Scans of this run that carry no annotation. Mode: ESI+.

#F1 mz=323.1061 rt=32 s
323.1103, 999
305.0719, 77
295.1050, 56
262.9760, 48
248.0380, 46
229.0642, 62
201.0674, 54
193.0454, 52
193.0047, 52
191.0700, 65
190.0704, 123
189.0705, 820
188.1624, 50
174.0659, 69
171.0835, 50
163.0419, 56
151.0531, 52
146.0484, 58
143.0665, 85
141.0585, 62
128.0524, 54
126.0391, 81
119.0470, 48
107.0521, 92
107.0332, 79
87.0312, 67
86.0987, 50
81.0674, 56

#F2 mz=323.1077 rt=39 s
323.1100, 999
306.0949, 58
305.0959, 73
295.1321, 64
292.9652, 54
286.1008, 51
277.1004, 64
229.0665, 84
203.0690, 95
191.0831, 273
189.0698, 833
184.9458, 54
174.0573, 320
165.0681, 52
163.0930, 129
160.0450, 94
151.0238, 51
148.0791, 54
137.0738, 67
133.0285, 260
128.0512, 109
126.0348, 86
122.0575, 51
115.0222, 58
114.0027, 54
111.0503, 79
107.0494, 58
99.0440, 56

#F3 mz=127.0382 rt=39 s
127.0408, 999
121.0381, 43
108.0441, 106
102.9681, 120
84.9618, 404

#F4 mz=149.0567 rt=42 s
149.0603, 999
139.9849, 58
138.0224, 100
132.0037, 198
122.0218, 88
121.9673, 52
116.0608, 94
107.0564, 100
105.9657, 64
105.0332, 110
105.0033, 73
104.0073, 97
86.9563, 52
84.9583, 88

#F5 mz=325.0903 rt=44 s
323.1086, 872
323.0298, 148
307.0348, 96
305.0852, 100
233.8811, 96
230.0729, 120
210.0056, 120
209.1244, 124
209.0802, 93
191.0836, 127
189.0680, 999
174.0575, 319
164.0906, 106
153.9995, 82
153.0900, 86
148.0409, 127
133.0246, 93
128.0542, 271
126.0372, 96
123.0667, 82
122.0643, 89
109.0025, 82
107.0507, 220
106.9983, 96
106.0488, 100
91.0357, 165
88.0285, 96
75.0270, 93

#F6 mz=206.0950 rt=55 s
189.0752, 80
188.0712, 999
159.0912, 68
147.0629, 66
146.0602, 220
144.0805, 121
130.0632, 38
118.0641, 123

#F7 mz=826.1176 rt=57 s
788.1845, 50
785.6050, 54
775.2707, 60
645.0027, 63
644.0023, 63
623.0386, 110
622.0287, 999
554.0100, 63
539.9892, 52
519.7963, 56
502.9198, 54
472.9725, 54
458.0793, 54
455.9797, 72
424.5091, 54
415.9836, 49
395.9825, 61
395.1131, 54
292.9139, 52
289.9513, 58
243.0544, 61
227.0263, 56
206.1062, 49
205.1028, 157
205.0649, 50
204.0562, 105
203.0499, 76
188.0734, 137

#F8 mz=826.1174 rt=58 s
785.5729, 49
760.0660, 52
734.1284, 62
701.9537, 54
665.9360, 56
644.0937, 52
644.0112, 140
623.0817, 91
623.0302, 178
622.0304, 999
580.1120, 64
562.8943, 45
558.0224, 91
545.9377, 66
540.8138, 62
540.0339, 49
540.0072, 52
521.1790, 45
514.9266, 45
498.2190, 76
494.5010, 49
399.4110, 64
358.1408, 50
289.9383, 49
205.1000, 260
203.0526, 81
188.0709, 126
168.0508, 50

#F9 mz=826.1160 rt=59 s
811.2671, 72
719.9396, 55
664.9490, 58
644.0064, 134
640.4370, 55
637.4150, 53
625.4975, 80
624.0469, 64
623.0326, 238
622.0269, 999
621.9330, 70
602.1223, 78
601.5258, 47
587.0468, 51
560.1759, 49
543.8511, 51
539.9864, 80
526.9858, 45
455.9835, 72
454.5258, 90
336.8954, 47
289.0955, 47
283.0320, 72
218.0152, 47
205.0955, 160
203.0530, 90
191.0717, 58
188.0697, 327

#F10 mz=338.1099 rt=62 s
338.1111, 999
335.2942, 84
334.9816, 148
334.1271, 99
333.8653, 109
332.9284, 94
331.2214, 134
330.6927, 89
323.1032, 663
323.0655, 89
308.0444, 119
305.0912, 89
291.0190, 104
290.8682, 143
265.0921, 84
208.0514, 94
199.0599, 143
191.1127, 99
189.0679, 455
185.0809, 94
133.0504, 114
127.0886, 109
115.0176, 109
110.0719, 124

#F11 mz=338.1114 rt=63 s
338.1088, 999
323.1090, 340
320.1642, 106
315.0834, 70
314.9220, 65
314.7538, 102
292.8582, 98
277.1423, 160
267.0556, 70
220.9875, 82
218.0902, 98
201.0149, 86
190.9688, 74
189.0676, 389
187.1371, 139
180.0661, 86
163.0836, 106
157.0125, 74
120.0841, 65

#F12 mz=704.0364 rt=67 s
645.0121, 188
644.0079, 999
630.6728, 89
619.9610, 79
586.0811, 82
583.9136, 79
583.0228, 75
548.9037, 72
543.9930, 82
540.0256, 86
538.8760, 75
508.5222, 103
506.6010, 68
445.9398, 86
407.8455, 92
383.1433, 82
376.9474, 79
365.1512, 120
365.0303, 79
344.9649, 96
337.2089, 92
316.1861, 72
309.1902, 103
298.9730, 103
288.9547, 68
278.8489, 65
266.0525, 82
191.0681, 75

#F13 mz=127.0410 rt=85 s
127.0390, 999
120.9777, 69
105.0278, 94
102.9726, 100
84.9593, 658
81.0335, 50

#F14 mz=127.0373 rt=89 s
127.0387, 999
125.0313, 50
108.0494, 50
102.9643, 46
99.0043, 66
84.9604, 470
82.0659, 112

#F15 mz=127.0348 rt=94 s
127.0386, 999
102.9721, 123
97.9854, 55
84.9588, 219
81.0307, 28

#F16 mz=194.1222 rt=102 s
194.1188, 999
179.0205, 84
170.1057, 68
170.0420, 84
169.9787, 123
169.9496, 58
163.0868, 52
160.9887, 68
136.0459, 61
135.0425, 365
134.9942, 61
133.0814, 81
117.0701, 74
105.0664, 103

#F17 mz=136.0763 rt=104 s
136.0774, 999
125.0407, 79
112.0127, 56
107.0923, 118
105.0328, 197

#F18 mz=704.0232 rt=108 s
645.0107, 306
644.0107, 999
643.8729, 89
632.2804, 74
624.8452, 67
615.7722, 64
602.0183, 116
552.0966, 80
539.9702, 64
521.9832, 64
502.7926, 83
473.8257, 86
465.9880, 89
460.0055, 83
439.9786, 61
438.5385, 80
421.8011, 61
391.0019, 67
371.0065, 104
369.0563, 89
352.1052, 67
313.9522, 67
304.0565, 74
295.1917, 64
248.9900, 83
199.0168, 70
115.0364, 61
75.0420, 86

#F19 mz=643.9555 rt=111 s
640.9977, 833
639.9738, 694
637.9567, 583
621.9762, 694
619.9788, 638
602.0005, 999
576.5658, 944
573.2027, 638
512.0790, 666
511.1124, 666
497.8875, 611
478.1405, 638
472.0407, 722
464.8206, 777
455.9932, 999
445.2337, 944
355.2119, 833
340.9157, 749
303.1846, 944
280.9442, 583
277.9791, 638
264.9354, 611
252.0181, 722
246.0144, 722
204.0840, 722
150.0550, 805
136.9233, 971
126.0532, 722

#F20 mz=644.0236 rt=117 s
644.0153, 999
641.5247, 51
641.4834, 54
641.0178, 124
640.2863, 47
617.1625, 62
596.1512, 51
582.0234, 54
557.9598, 54
500.1593, 70
483.7934, 45
471.1962, 56
464.5702, 64
457.0180, 43
448.2115, 72
399.0281, 43
392.8234, 49
386.8799, 51
357.2390, 78
345.9584, 60
331.1581, 45
312.1732, 43
309.9593, 51
260.9015, 70
254.9213, 60
210.0818, 51
204.0784, 47
138.0558, 87

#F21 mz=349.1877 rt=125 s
347.6765, 999
339.9547, 296
339.0075, 740
337.4027, 573
333.2936, 370
329.0041, 666
328.1105, 518
307.9605, 869
307.0060, 333
303.0419, 333
302.9516, 573
287.9433, 315
273.0466, 370
247.9086, 407
242.0626, 444
225.0010, 685
215.0414, 296
204.0718, 315
201.1134, 407
192.0155, 351
183.0803, 610
169.0002, 389
132.1025, 592
110.0700, 351

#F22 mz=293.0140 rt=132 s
293.0099, 999
290.0167, 131
275.9853, 72
271.0381, 114
261.1299, 131
252.0074, 69
245.1340, 62
219.9980, 96
202.1046, 69
202.0832, 79
199.0235, 55
187.1233, 86
163.0662, 65
134.0439, 96
125.0922, 72
86.0943, 65

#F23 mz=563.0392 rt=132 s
535.6675, 123
512.8864, 60
506.0915, 113
504.1013, 68
498.0618, 70
468.8513, 58
463.9537, 65
456.9983, 55
430.1877, 65
423.0257, 70
401.9436, 72
383.2383, 72
374.9792, 99
337.1126, 97
327.0984, 72
320.0609, 58
311.0246, 123
304.9821, 58
295.0151, 145
293.0915, 104
293.0109, 999
281.1026, 58
271.9819, 70
228.1547, 58
224.1026, 55
189.0819, 82
187.1028, 82
114.0404, 55

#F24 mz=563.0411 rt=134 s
518.1924, 36
503.5630, 32
387.0409, 31
344.9970, 41
295.0126, 133
294.0166, 214
293.0142, 999
292.9644, 41
284.0511, 32
271.0343, 43
156.0118, 78
121.1078, 36

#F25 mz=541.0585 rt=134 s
512.0825, 35
500.4746, 32
326.9985, 42
291.0150, 37
273.0291, 125
272.0348, 154
271.0310, 999
270.9892, 82
157.0181, 62
156.0119, 153
116.0274, 54
113.0631, 32

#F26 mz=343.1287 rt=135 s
343.1324, 999
341.1507, 78
340.1187, 48
325.1162, 53
324.2117, 48
319.0367, 63
318.9383, 58
306.0733, 53
306.0446, 63
305.0827, 76
303.0411, 58
295.1056, 48
283.8511, 63
283.1181, 58
272.1255, 46
258.0349, 63
246.0768, 68
201.0101, 111
199.1785, 53
195.0704, 73
189.0707, 51
181.0810, 63
175.0606, 46
143.1135, 66
116.0695, 46
101.0682, 78
86.0946, 61
86.0598, 61

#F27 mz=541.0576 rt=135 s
539.4332, 40
501.0370, 59
497.1230, 54
486.0289, 39
484.9945, 44
469.9797, 42
446.0384, 80
442.1882, 39
440.1068, 47
436.1982, 54
346.9947, 51
294.0245, 39
277.0677, 45
273.0201, 110
272.9872, 47
272.0381, 142
271.0302, 999
270.9985, 70
241.1282, 45
228.0605, 40
227.9296, 39
211.0517, 40
206.1210, 39
193.0947, 45
170.0787, 44
157.0178, 49
156.0144, 170
154.0840, 84

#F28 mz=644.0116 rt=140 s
644.0092, 999
641.5022, 45
641.0177, 130
561.9766, 41
560.7162, 45
559.6573, 41
545.9599, 47
531.9680, 41
525.0573, 40
510.4432, 43
501.0093, 50
488.4566, 50
468.6804, 40
464.4101, 80
460.1699, 38
439.1249, 41
430.1883, 47
415.2162, 41
403.8730, 59
371.0378, 36
366.9240, 36
366.1638, 43
333.0174, 41
253.9470, 41
238.0404, 40
202.0606, 38
182.1307, 45
158.0776, 41

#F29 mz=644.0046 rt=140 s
644.0134, 999
641.4945, 71
640.9844, 58
602.0204, 113
585.3178, 53
560.2247, 77
558.6453, 62
549.0161, 66
544.2676, 53
541.9564, 55
540.0073, 53
521.7334, 53
461.1377, 69
452.0216, 51
437.2084, 77
411.4558, 58
404.2733, 84
390.9696, 82
387.0210, 82
334.8963, 58
245.0680, 58
232.8823, 82
223.1000, 71
190.1061, 66
179.0572, 51
176.9881, 66
168.0652, 117
129.1014, 53

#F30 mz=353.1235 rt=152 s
351.0877, 79
350.0937, 232
349.0854, 999
339.0876, 86
324.1124, 186
323.1078, 802
311.1061, 86
298.0910, 97
255.0355, 125
246.0874, 200
243.0461, 97
226.0902, 82
218.0938, 86
217.0590, 133
217.0373, 86
209.0816, 68
195.0348, 74
191.0842, 209
189.0704, 416
174.0568, 90
163.0844, 151
160.0433, 590
136.0747, 65
128.0548, 100
122.0618, 100
114.0388, 239
107.0491, 147
87.0257, 75

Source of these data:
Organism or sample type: Homo sapiens
Acquired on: impact
Method: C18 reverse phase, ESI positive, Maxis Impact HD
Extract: ethanol-water (9:1)
Material: feces
Clinical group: healthy
Time: day 2
Dataset: Malawi Legume Study
Repository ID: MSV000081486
